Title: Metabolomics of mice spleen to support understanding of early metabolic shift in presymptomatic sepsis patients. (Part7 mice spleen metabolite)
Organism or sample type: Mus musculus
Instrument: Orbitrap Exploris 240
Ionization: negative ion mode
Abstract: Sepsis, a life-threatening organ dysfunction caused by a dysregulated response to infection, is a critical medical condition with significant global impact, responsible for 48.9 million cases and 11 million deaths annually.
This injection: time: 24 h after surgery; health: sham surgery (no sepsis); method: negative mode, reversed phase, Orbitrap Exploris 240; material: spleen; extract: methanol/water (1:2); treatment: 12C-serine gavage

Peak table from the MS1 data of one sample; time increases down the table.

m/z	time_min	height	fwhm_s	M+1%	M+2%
172.894	8.05	3.8e4	16	-	-
672.780	8.05	3.7e4	5	-	-
598.779	8.05	3.7e4	22	-	-
483.792	8.06	3.3e4	26	-	-
502.224	8.07	4.4e4	9	-	-
480.811	8.07	3.2e4	32	-	-
601.324	8.08	1.1e5	3	-	-
435.206	8.08	8.3e4	5	-	-
682.150	8.08	6.8e4	3	-	-
492.195	8.08	6.0e4	9	-	-
744.784	8.08	4.0e4	4	-	-
174.951	8.08	3.6e4	28	-	-
340.203	8.08	3.2e4	6	-	-
766.696	8.08	3.1e4	5	-	-
223.901	8.09	1.2e5	6	-	-
380.922	8.09	3.7e4	28	-	-
482.166	8.09	3.5e4	9	-	-
270.971	8.09	3.4e4	34	-	-
334.010	8.11	1.7e5	3	-	-
384.161	8.11	1.6e5	23	-	-
344.038	8.11	1.6e5	3	-	-
362.049	8.11	8.7e4	3	-	-
404.114	8.11	7.2e4	3	-	-
658.173	8.11	7.0e4	3	-	-
174.926	8.11	6.5e4	7	-	-
336.007	8.11	5.7e4	3	-	-
284.878	8.11	4.1e4	35	-	-
142.929	8.11	3.5e4	7	-	-
256.867	8.11	3.2e4	30	-	-
227.165	8.12	9.7e4	3	-	-
219.951	8.12	8.4e4	20	-	-
394.085	8.12	7.8e4	3	-	-
384.056	8.12	4.7e4	3	-	-
538.801	8.12	4.2e4	14	-	-
312.172	8.12	3.9e4	18	-	-
89.941	8.12	3.4e4	20	-	-
249.153	8.12	3.3e4	3	-	-
175.961	8.13	4.8e4	19	-	-
136.984	8.13	3.3e4	31	-	-
602.765	8.14	3.7e4	37	-	-
